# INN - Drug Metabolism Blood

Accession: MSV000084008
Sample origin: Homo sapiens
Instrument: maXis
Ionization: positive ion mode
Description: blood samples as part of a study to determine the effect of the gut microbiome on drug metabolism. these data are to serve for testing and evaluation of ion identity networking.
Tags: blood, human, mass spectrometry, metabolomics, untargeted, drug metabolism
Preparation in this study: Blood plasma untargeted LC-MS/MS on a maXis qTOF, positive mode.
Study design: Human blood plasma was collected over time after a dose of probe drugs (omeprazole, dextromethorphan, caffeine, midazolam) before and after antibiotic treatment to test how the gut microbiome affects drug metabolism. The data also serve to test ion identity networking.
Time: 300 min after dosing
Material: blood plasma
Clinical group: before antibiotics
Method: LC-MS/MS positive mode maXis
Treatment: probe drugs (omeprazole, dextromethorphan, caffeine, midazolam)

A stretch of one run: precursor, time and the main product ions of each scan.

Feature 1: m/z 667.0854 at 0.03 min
[125.995,6]
[221.933,8]
[223.956,6]
[226.915,7]
[226.938,6]
[230.923,6]
[245.937,6]
[247.970,7]
[268.932,6]
[413.998,6]
[475.999,13]
[540.009,19]
[622.032,100]
[623.027,10]

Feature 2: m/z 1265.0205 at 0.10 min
[415.429,6]
[488.027,7]
[581.012,5]
[643.951,10]
[644.011,100]
[645.009,19]
[646.023,7]
[646.383,9]
[736.384,9]
[754.691,7]
[865.630,8]
[976.342,6]
[1063.440,5]
[1143.906,5]

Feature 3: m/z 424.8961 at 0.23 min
[96.921,10]
[112.898,10]
[170.957,9]
[191.045,14]
[199.991,10]
[218.921,11]
[232.897,10]
[255.040,7]
[288.924,6]
[295.029,8]
[302.941,11]
[323.028,6]
[381.027,100]
[382.024,7]

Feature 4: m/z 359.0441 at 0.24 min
[96.923,1]
[199.990,7]
[204.026,4]
[243.035,2]
[255.037,5]
[268.940,1]
[269.049,23]
[270.054,3]
[287.058,3]
[288.060,1]
[301.036,6]
[315.050,4]
[316.074,1]
[359.045,100]

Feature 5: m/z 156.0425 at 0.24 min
[96.922,4]
[110.075,11]
[112.050,7]
[130.066,9]
[138.018,5]
[146.026,7]
[156.042,100]

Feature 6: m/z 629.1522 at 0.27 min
[315.081,12]
[337.062,100]
[338.066,11]
[629.150,8]

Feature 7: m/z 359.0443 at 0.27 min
[86.058,3]
[132.002,2]
[138.052,2]
[159.903,2]
[199.992,6]
[226.005,2]
[255.036,3]
[257.051,4]
[269.049,18]
[287.060,5]
[297.050,4]
[301.038,10]
[315.066,2]
[359.044,100]

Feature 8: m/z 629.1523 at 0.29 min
[315.080,12]
[337.063,100]
[338.066,11]
[629.150,8]

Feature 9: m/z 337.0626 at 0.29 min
[132.002,2]
[138.051,1]
[146.020,1]
[160.032,1]
[175.053,2]
[176.109,1]
[178.008,3]
[203.075,1]
[204.025,11]
[217.060,2]
[233.050,2]
[247.067,3]
[279.055,9]
[337.063,100]

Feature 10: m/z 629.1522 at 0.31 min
[315.081,11]
[337.063,100]
[338.065,15]
[629.155,9]

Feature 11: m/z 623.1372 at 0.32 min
[225.055,5]
[287.056,16]
[331.048,100]
[332.054,16]
[333.055,4]
[349.059,9]
[350.059,5]
[393.972,7]
[455.987,6]
[475.991,6]
[477.987,6]
[540.007,22]
[558.017,5]
[623.136,40]

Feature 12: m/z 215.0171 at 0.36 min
[132.103,9]
[168.121,8]
[174.994,8]
[189.090,6]
[193.001,12]
[194.005,7]
[215.020,100]

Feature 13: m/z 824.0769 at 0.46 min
[186.934,8]
[202.086,8]
[203.048,16]
[315.086,9]
[505.893,8]
[581.000,9]
[636.986,10]
[644.011,100]
[645.023,22]
[646.114,8]
[661.987,13]
[702.043,7]
[739.071,8]
[784.838,9]

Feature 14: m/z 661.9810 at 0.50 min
[225.972,11]
[315.076,36]
[316.090,22]
[317.066,9]
[359.039,17]
[369.022,9]
[375.010,12]
[396.986,9]
[511.067,9]
[616.701,9]
[622.037,100]
[628.905,11]
[655.063,10]
[659.988,95]

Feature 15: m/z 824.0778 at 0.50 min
[166.915,8]
[203.052,28]
[277.154,8]
[315.074,7]
[331.074,9]
[337.054,8]
[361.018,10]
[554.904,10]
[643.929,9]
[644.009,100]
[689.087,10]
[704.463,15]
[727.006,10]
[770.890,13]

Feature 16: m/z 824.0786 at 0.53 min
[203.053,38]
[204.062,11]
[262.019,13]
[500.967,9]
[521.990,8]
[604.905,11]
[606.960,11]
[622.029,8]
[642.322,9]
[644.010,100]
[645.027,19]
[646.014,9]
[648.137,10]
[785.070,8]

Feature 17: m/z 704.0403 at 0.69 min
[210.054,6]
[265.949,6]
[361.241,7]
[453.926,7]
[495.891,5]
[503.893,5]
[592.091,6]
[643.827,6]
[644.007,100]
[644.136,6]
[645.020,28]
[645.781,5]
[645.959,5]
[700.991,6]

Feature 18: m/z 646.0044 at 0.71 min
[346.817,4]
[424.975,3]
[505.455,3]
[546.755,4]
[558.779,6]
[600.896,3]
[613.469,4]
[644.009,100]

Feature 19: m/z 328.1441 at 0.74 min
[120.080,14]
[132.082,10]
[144.081,8]
[154.980,7]
[166.082,7]
[178.088,8]
[246.110,13]
[264.126,20]
[287.066,8]
[288.003,6]
[292.118,39]
[293.124,14]
[310.131,100]
[311.137,6]

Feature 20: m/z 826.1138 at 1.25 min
[188.071,25]
[200.948,5]
[202.986,5]
[203.060,9]
[203.833,6]
[205.096,35]
[206.107,6]
[207.104,6]
[432.436,4]
[622.030,100]
[623.034,9]
[644.021,12]
[675.959,7]
[747.013,8]

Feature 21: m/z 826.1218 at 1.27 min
[189.074,8]
[203.051,5]
[205.060,9]
[205.098,34]
[249.068,7]
[332.949,7]
[393.976,5]
[484.886,6]
[621.892,5]
[622.024,100]
[623.033,22]
[624.038,5]
[643.996,5]
[667.058,5]

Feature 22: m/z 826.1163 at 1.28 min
[146.061,10]
[188.069,25]
[190.072,5]
[205.099,29]
[205.149,6]
[522.949,5]
[540.000,5]
[580.096,6]
[622.029,100]
[623.020,18]
[644.017,6]
[699.851,4]
[755.072,5]
[778.948,5]

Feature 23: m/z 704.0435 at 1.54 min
[514.425,4]
[588.936,4]
[602.030,4]
[626.611,3]
[631.842,4]
[644.013,100]
[645.017,20]
[646.004,3]
[685.975,3]

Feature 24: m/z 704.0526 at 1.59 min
[84.081,7]
[86.094,5]
[257.975,5]
[552.928,4]
[602.017,4]
[608.886,4]
[612.728,4]
[622.038,5]
[643.888,5]
[643.944,6]
[644.009,100]
[645.018,14]
[646.023,5]
[664.736,4]

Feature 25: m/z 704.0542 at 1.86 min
[275.998,3]
[308.894,3]
[377.058,4]
[548.939,4]
[602.027,5]
[638.295,5]
[644.012,100]
[645.021,14]

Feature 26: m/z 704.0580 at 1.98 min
[241.090,4]
[323.016,3]
[594.812,3]
[644.011,100]
[644.132,3]
[645.022,19]

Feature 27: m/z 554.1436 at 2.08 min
[165.068,11]
[166.083,11]
[167.092,11]
[175.077,8]
[184.104,13]
[189.083,10]
[195.023,22]
[214.053,100]
[216.050,9]
[360.875,9]
[421.925,10]
[509.989,10]
[552.475,12]
[554.142,19]

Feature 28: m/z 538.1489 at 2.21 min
[136.073,10]
[151.100,45]
[152.104,11]
[165.068,9]
[168.102,19]
[195.019,11]
[198.059,100]
[199.061,13]
[359.071,10]
[432.037,10]
[450.737,11]
[483.421,11]
[510.003,9]
[538.153,26]

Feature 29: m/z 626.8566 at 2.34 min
[134.990,14]
[228.928,10]
[229.924,12]
[272.088,12]
[285.956,13]
[438.887,14]
[477.019,16]
[478.999,10]
[479.994,12]
[497.801,10]
[541.015,15]
[623.029,53]
[624.038,100]
[625.036,19]

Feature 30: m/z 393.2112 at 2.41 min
[175.083,8]
[181.086,6]
[232.983,7]
[235.999,7]
[247.020,7]
[268.127,7]
[281.010,6]
[310.959,7]
[316.960,9]
[329.997,7]
[345.228,7]
[346.030,7]
[350.918,9]
[393.211,100]

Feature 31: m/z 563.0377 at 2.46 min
[173.081,8]
[232.960,7]
[232.988,26]
[273.130,6]
[276.044,7]
[293.018,100]
[294.026,24]
[311.022,8]
[314.993,12]
[315.013,11]
[339.013,6]
[343.981,6]
[494.976,6]
[534.155,7]

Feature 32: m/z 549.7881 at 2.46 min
[132.083,10]
[161.795,8]
[175.127,16]
[216.103,10]
[233.061,8]
[270.108,8]
[296.160,9]
[313.144,10]
[324.144,12]
[325.151,7]
[355.663,13]
[360.976,8]
[546.488,8]
[549.790,100]

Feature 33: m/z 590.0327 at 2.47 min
[177.103,55]
[230.077,100]
[240.138,96]
[268.130,64]
[326.123,50]
[382.172,96]
[417.172,53]
[497.217,49]
[568.811,65]
[581.277,77]
[582.629,47]
[585.513,63]
[585.775,50]
[586.024,75]

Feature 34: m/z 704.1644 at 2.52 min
[83.999,6]
[179.044,7]
[201.120,11]
[274.091,7]
[292.104,12]
[303.196,6]
[343.178,6]
[501.833,6]
[509.923,7]
[533.018,7]
[580.012,6]
[644.015,100]
[645.015,22]
[677.202,11]

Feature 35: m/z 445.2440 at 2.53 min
[85.022,10]
[155.043,11]
[201.126,100]
[229.115,31]
[230.121,11]
[231.152,10]
[232.984,32]
[269.125,19]
[278.190,10]
[300.204,15]
[331.190,14]
[331.688,12]
[380.969,12]
[434.210,10]

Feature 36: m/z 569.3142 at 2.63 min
[173.124,4]
[207.117,3]
[306.127,3]
[381.251,4]
[430.003,4]
[446.920,4]
[481.266,3]
[500.295,3]
[503.265,4]
[529.168,3]
[549.176,3]
[552.135,3]
[567.219,7]
[569.312,100]

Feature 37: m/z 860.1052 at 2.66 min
[235.091,10]
[239.025,7]
[239.090,100]
[240.093,28]
[384.052,7]
[496.890,6]
[547.315,7]
[641.387,9]
[644.001,10]
[649.882,7]
[710.780,8]
[710.823,7]
[763.964,10]
[780.553,9]

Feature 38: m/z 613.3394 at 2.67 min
[226.956,4]
[410.931,4]
[425.875,5]
[448.836,4]
[454.988,5]
[477.905,4]
[487.774,5]
[495.952,4]
[509.937,4]
[532.884,5]
[536.904,6]
[543.249,7]
[610.363,4]
[613.343,100]

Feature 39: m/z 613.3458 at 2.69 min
[228.975,7]
[359.035,10]
[375.318,10]
[407.225,8]
[428.060,9]
[433.075,6]
[449.138,6]
[489.145,6]
[506.422,10]
[546.953,9]
[570.901,10]
[578.869,6]
[607.317,12]
[613.343,100]

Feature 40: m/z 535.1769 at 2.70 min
[133.082,5]
[156.085,6]
[261.073,11]
[271.047,5]
[277.041,5]
[279.083,100]
[280.088,20]
[281.090,6]
[313.057,6]
[341.068,5]
[416.887,5]
[417.772,5]
[432.958,5]
[465.007,5]

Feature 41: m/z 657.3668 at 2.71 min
[396.985,5]
[421.005,5]
[447.093,7]
[479.021,10]
[534.921,9]
[542.037,6]
[552.916,8]
[555.214,7]
[579.736,7]
[602.936,6]
[607.280,6]
[614.407,6]
[617.101,6]
[657.365,100]

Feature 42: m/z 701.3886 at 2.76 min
[352.795,5]
[360.986,5]
[382.096,5]
[445.999,8]
[584.401,5]
[620.912,7]
[628.812,7]
[640.267,4]
[644.012,100]
[645.021,19]
[664.346,6]
[667.299,4]
[685.151,6]
[701.393,25]

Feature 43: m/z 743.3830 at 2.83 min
[216.097,15]
[226.121,26]
[329.180,19]
[358.144,16]
[359.143,18]
[375.172,50]
[376.179,17]
[618.667,20]
[644.038,24]
[684.399,18]
[693.704,17]
[694.692,16]
[738.039,24]
[743.383,100]

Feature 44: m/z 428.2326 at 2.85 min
[131.944,8]
[144.998,9]
[251.126,8]
[253.121,11]
[253.148,7]
[253.182,7]
[311.064,11]
[352.988,11]
[363.031,7]
[368.905,14]
[382.968,9]
[384.045,14]
[417.235,8]
[428.230,100]

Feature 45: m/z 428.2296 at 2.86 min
[89.060,8]
[90.976,7]
[133.091,7]
[143.091,11]
[177.021,10]
[199.126,9]
[210.118,9]
[232.135,9]
[299.942,8]
[369.105,9]
[386.036,12]
[399.888,9]
[405.017,7]
[428.229,100]

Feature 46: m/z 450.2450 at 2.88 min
[89.059,7]
[133.086,9]
[144.077,13]
[255.218,7]
[268.811,12]
[283.876,8]
[288.046,9]
[321.024,7]
[336.083,10]
[366.001,5]
[370.919,9]
[430.662,5]
[430.937,8]
[450.245,100]

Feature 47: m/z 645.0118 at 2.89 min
[87.047,32]
[158.084,27]
[188.099,24]
[245.072,20]
[270.203,25]
[313.063,24]
[366.996,24]
[412.284,26]
[465.130,20]
[583.063,21]
[601.319,22]
[621.120,25]
[623.126,21]
[645.013,100]

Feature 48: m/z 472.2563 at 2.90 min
[191.112,10]
[242.988,10]
[254.142,10]
[273.076,10]
[297.171,10]
[297.217,11]
[346.888,10]
[350.110,12]
[358.152,9]
[364.864,9]
[383.084,11]
[469.229,16]
[470.152,9]
[472.256,100]

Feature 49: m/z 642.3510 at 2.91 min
[385.168,31]
[396.937,28]
[406.828,30]
[412.281,100]
[413.288,36]
[480.207,32]
[486.878,35]
[499.123,34]
[545.073,32]
[571.972,28]
[576.843,30]
[578.791,29]
[622.061,48]
[639.333,30]

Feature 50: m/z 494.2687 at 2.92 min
[80.946,8]
[177.115,9]
[207.041,9]
[210.121,11]
[222.845,8]
[239.146,8]
[297.062,10]
[314.070,9]
[317.034,10]
[328.818,11]
[416.956,8]
[430.973,8]
[473.214,10]
[494.272,100]

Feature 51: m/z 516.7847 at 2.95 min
[135.002,61]
[141.997,41]
[227.019,56]
[237.042,56]
[237.081,50]
[258.128,85]
[312.918,100]
[325.074,59]
[337.100,44]
[394.177,43]
[394.993,43]
[404.046,72]
[479.053,43]
[503.106,63]

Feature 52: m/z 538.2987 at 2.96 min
[83.026,13]
[104.052,10]
[178.116,11]
[209.010,11]
[330.928,12]
[331.044,12]
[345.000,11]
[378.780,12]
[402.965,11]
[403.053,11]
[433.978,12]
[453.920,11]
[496.829,12]
[538.302,100]

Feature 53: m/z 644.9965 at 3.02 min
[142.940,100]
[263.146,77]
[293.059,91]
[339.081,98]
[341.259,75]
[448.289,68]
[456.901,89]
[466.886,98]
[471.869,75]
[482.840,80]
[505.499,100]
[510.501,95]
[520.785,80]
[642.502,68]

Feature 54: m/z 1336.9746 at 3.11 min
[138.054,61]
[167.033,23]
[168.067,39]
[197.045,29]
[204.085,88]
[274.092,100]
[366.140,79]
[367.148,27]
[658.247,30]
[1032.854,24]
[1261.372,27]
[1314.148,24]
[1331.791,36]
[1333.278,23]

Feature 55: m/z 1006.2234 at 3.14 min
[112.076,7]
[161.024,7]
[431.122,7]
[644.010,100]
[645.016,16]
[668.462,7]
[682.327,6]
[768.164,7]
[831.228,6]
[874.165,6]
[893.319,8]
[897.667,6]
[915.266,6]
[972.509,11]

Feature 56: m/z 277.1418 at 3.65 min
[82.945,11]
[161.020,9]
[201.045,7]
[229.998,14]
[231.050,8]
[256.856,10]
[275.276,9]
[277.142,100]

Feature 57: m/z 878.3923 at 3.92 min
[308.128,100]
[309.133,19]
[310.134,4]
[326.134,19]
[327.144,9]
[593.259,26]
[594.274,9]
[720.735,3]

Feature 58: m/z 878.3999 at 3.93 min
[308.127,100]
[309.129,16]
[310.136,5]
[326.141,5]
[327.138,5]
[531.312,4]
[593.274,16]
[594.261,4]
[672.200,3]
[771.209,4]
[837.738,4]

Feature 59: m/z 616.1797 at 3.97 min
[80.054,4]
[160.121,4]
[227.927,4]
[259.995,4]
[293.822,4]
[311.947,5]
[316.143,6]
[331.954,10]
[477.102,4]
[540.003,4]
[574.215,10]
[599.254,8]
[613.256,6]
[616.175,100]

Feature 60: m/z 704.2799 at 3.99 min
[236.147,10]
[273.151,14]
[287.139,11]
[298.904,11]
[404.153,13]
[504.274,13]
[605.603,13]
[639.405,13]
[644.016,100]
[645.018,25]
[646.015,12]
[663.160,12]
[678.675,16]
[700.887,11]

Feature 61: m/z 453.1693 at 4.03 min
[174.136,8]
[206.927,9]
[270.976,6]
[275.940,6]
[283.124,8]
[306.870,9]
[312.998,7]
[316.943,7]
[334.823,6]
[346.990,6]
[415.291,9]
[427.248,7]
[437.126,9]
[453.171,100]

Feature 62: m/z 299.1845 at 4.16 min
[135.125,7]
[142.999,7]
[236.892,7]
[255.112,4]
[264.158,9]
[273.884,7]
[278.983,7]
[299.184,100]

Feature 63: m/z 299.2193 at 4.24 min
[137.004,4]
[163.964,4]
[215.896,6]
[223.040,5]
[229.110,5]
[251.961,6]
[257.197,4]
[257.251,5]
[263.199,5]
[279.231,4]
[281.064,3]
[282.284,5]
[297.232,4]
[299.220,100]

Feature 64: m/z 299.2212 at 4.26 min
[93.068,10]
[123.116,10]
[149.133,8]
[159.115,8]
[160.912,8]
[254.304,9]
[263.252,5]
[274.936,13]
[280.232,8]
[282.249,8]
[282.284,26]
[283.151,7]
[299.220,100]

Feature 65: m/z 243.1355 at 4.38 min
[126.029,9]
[176.985,6]
[198.985,8]
[209.891,6]
[243.137,100]

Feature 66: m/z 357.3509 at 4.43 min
[116.966,7]
[125.098,7]
[199.897,8]
[281.137,8]
[281.228,6]
[296.296,100]
[297.303,12]
[302.346,12]
[312.902,8]
[315.268,8]
[329.246,6]
[346.333,6]
[346.751,7]
[357.348,29]

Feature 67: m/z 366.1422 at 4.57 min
[109.104,19]
[175.041,15]
[228.065,15]
[311.251,17]
[320.754,24]
[323.101,20]
[343.942,17]
[345.165,11]
[366.142,100]

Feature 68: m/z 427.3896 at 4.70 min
[121.069,7]
[165.162,11]
[174.991,7]
[204.980,8]
[242.852,6]
[292.091,8]
[315.151,9]
[324.329,100]
[325.329,31]
[349.131,7]
[375.245,7]
[391.330,9]
[393.822,9]
[427.393,12]

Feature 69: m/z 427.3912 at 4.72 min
[83.078,10]
[269.106,9]
[309.275,17]
[324.326,100]
[325.332,25]
[337.203,9]
[355.847,10]
[364.326,8]
[376.246,14]
[377.149,12]
[385.788,15]
[391.324,13]
[421.224,12]
[425.304,9]

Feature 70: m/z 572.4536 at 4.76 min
[97.048,4]
[109.102,4]
[215.129,38]
[217.134,3]
[242.848,4]
[283.264,45]
[284.271,10]
[297.862,4]
[446.148,3]
[467.338,3]
[503.363,4]
[531.283,3]
[548.067,3]
[572.454,100]

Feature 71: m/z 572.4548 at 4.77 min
[215.129,100]
[283.267,43]
[284.271,21]
[285.277,14]
[290.878,12]
[332.187,10]
[373.186,11]
[403.323,11]
[424.213,12]
[449.107,10]
[487.096,10]
[497.041,10]
[569.259,11]
[572.447,86]

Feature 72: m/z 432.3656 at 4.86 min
[125.024,7]
[178.928,5]
[200.860,4]
[229.197,5]
[240.863,6]
[240.916,7]
[311.295,100]
[312.299,11]
[339.163,5]
[373.208,8]
[412.345,6]
[413.269,6]
[414.948,6]
[430.384,21]

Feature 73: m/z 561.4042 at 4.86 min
[80.947,13]
[170.995,12]
[195.053,13]
[286.111,11]
[310.305,10]
[484.211,11]
[503.267,10]
[523.087,11]
[539.297,12]
[558.465,22]
[559.398,11]
[559.441,12]
[559.477,11]
[561.400,100]

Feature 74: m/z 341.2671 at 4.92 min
[183.051,7]
[199.116,10]
[296.297,45]
[298.263,13]
[339.217,7]
[341.266,100]

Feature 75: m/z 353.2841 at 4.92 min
[75.026,10]
[77.006,15]
[113.077,19]
[132.091,11]
[145.112,14]
[147.084,14]
[200.064,12]
[313.295,26]
[314.295,11]
[324.322,23]
[331.303,100]
[332.308,14]
[349.300,10]
[350.317,14]

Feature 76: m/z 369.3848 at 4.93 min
[174.949,4]
[179.115,5]
[181.043,2]
[184.886,3]
[224.864,2]
[284.005,3]
[285.838,2]
[289.291,3]
[319.259,3]
[324.326,52]
[325.297,4]
[325.327,13]
[326.335,3]
[369.386,100]

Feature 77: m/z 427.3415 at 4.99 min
[237.061,25]
[266.265,17]
[283.256,23]
[311.296,100]
[312.300,25]
[323.993,21]
[358.355,24]
[375.337,46]
[387.078,20]
[389.997,22]
[391.276,17]
[391.327,39]
[425.218,28]
[425.276,19]

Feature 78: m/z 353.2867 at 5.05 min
[99.063,22]
[111.064,11]
[114.081,9]
[129.074,9]
[131.089,17]
[142.940,11]
[171.015,11]
[263.166,9]
[293.285,10]
[295.284,20]
[313.299,21]
[331.304,100]
[332.312,9]
[333.301,10]

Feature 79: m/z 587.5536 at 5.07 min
[111.084,9]
[184.890,9]
[273.184,18]
[355.868,10]
[357.135,9]
[369.917,10]
[386.277,9]
[401.816,8]
[467.093,8]
[490.297,12]
[521.410,13]
[539.201,9]
[585.348,8]
[587.552,100]

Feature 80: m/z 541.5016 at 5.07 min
[184.888,11]
[187.006,10]
[256.263,10]
[271.115,11]
[284.290,11]
[317.145,11]
[393.194,14]
[484.273,18]
[523.488,11]
[525.401,10]
[538.246,12]
[538.288,16]
[539.448,11]
[541.501,100]

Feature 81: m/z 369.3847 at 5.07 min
[86.096,2]
[187.010,2]
[303.152,2]
[305.168,1]
[324.328,48]
[325.329,7]
[339.169,2]
[344.175,1]
[367.264,2]
[369.386,100]

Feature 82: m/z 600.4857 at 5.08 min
[82.029,5]
[215.130,46]
[216.128,6]
[275.130,5]
[287.131,5]
[311.294,61]
[312.298,19]
[327.212,5]
[340.969,5]
[354.862,5]
[423.238,4]
[531.341,4]
[598.403,6]
[600.483,100]

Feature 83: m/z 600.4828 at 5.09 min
[86.098,5]
[203.960,5]
[215.131,35]
[216.130,8]
[299.148,5]
[311.294,37]
[312.297,15]
[389.836,7]
[467.171,5]
[483.045,6]
[525.323,6]
[563.374,6]
[583.283,6]
[600.485,100]

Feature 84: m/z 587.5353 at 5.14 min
[123.082,64]
[144.004,51]
[175.026,73]
[177.042,52]
[229.124,46]
[246.914,48]
[251.166,51]
[299.139,100]
[320.196,48]
[321.317,59]
[400.821,59]
[532.062,60]
[573.196,62]
[585.427,59]

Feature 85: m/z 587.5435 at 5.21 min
[155.146,63]
[161.030,79]
[227.167,65]
[247.203,70]
[248.903,82]
[257.151,100]
[280.004,63]
[297.782,88]
[353.813,98]
[412.359,65]
[493.765,61]
[522.887,88]
[526.048,68]
[567.161,63]

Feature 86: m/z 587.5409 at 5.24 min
[89.061,69]
[207.174,61]
[239.237,74]
[246.125,67]
[257.086,56]
[295.161,61]
[386.146,63]
[415.657,59]
[435.144,61]
[438.129,57]
[444.210,78]
[527.204,59]
[541.865,76]
[549.315,100]

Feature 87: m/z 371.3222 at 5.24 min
[115.076,5]
[243.067,3]
[294.182,3]
[324.327,71]
[325.334,12]
[335.301,3]
[338.775,5]
[359.285,4]
[360.910,3]
[369.383,100]
[371.326,3]

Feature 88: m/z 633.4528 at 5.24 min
[97.065,12]
[111.119,10]
[279.069,11]
[398.744,13]
[431.262,10]
[498.737,10]
[556.841,11]
[559.949,10]
[583.258,9]
[593.358,18]
[608.340,10]
[612.987,11]
[631.462,13]
[633.457,100]

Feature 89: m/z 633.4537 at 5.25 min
[219.061,11]
[225.079,15]
[378.831,13]
[407.298,14]
[417.029,14]
[491.295,22]
[523.280,17]
[545.059,12]
[551.871,13]
[579.501,15]
[591.708,12]
[616.350,13]
[631.440,13]
[633.451,100]

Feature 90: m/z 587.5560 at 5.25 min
[111.116,74]
[188.106,91]
[279.237,57]
[283.266,64]
[299.139,86]
[345.243,57]
[371.229,60]
[416.259,62]
[447.246,100]
[508.070,66]
[513.662,67]
[529.366,57]
[533.922,57]
[584.462,72]

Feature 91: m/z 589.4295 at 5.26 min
[137.073,6]
[218.021,4]
[275.955,4]
[310.204,4]
[387.109,4]
[387.271,4]
[446.310,3]
[504.952,4]
[547.314,5]
[563.024,4]
[575.418,3]
[587.268,4]
[587.552,100]
[589.429,45]
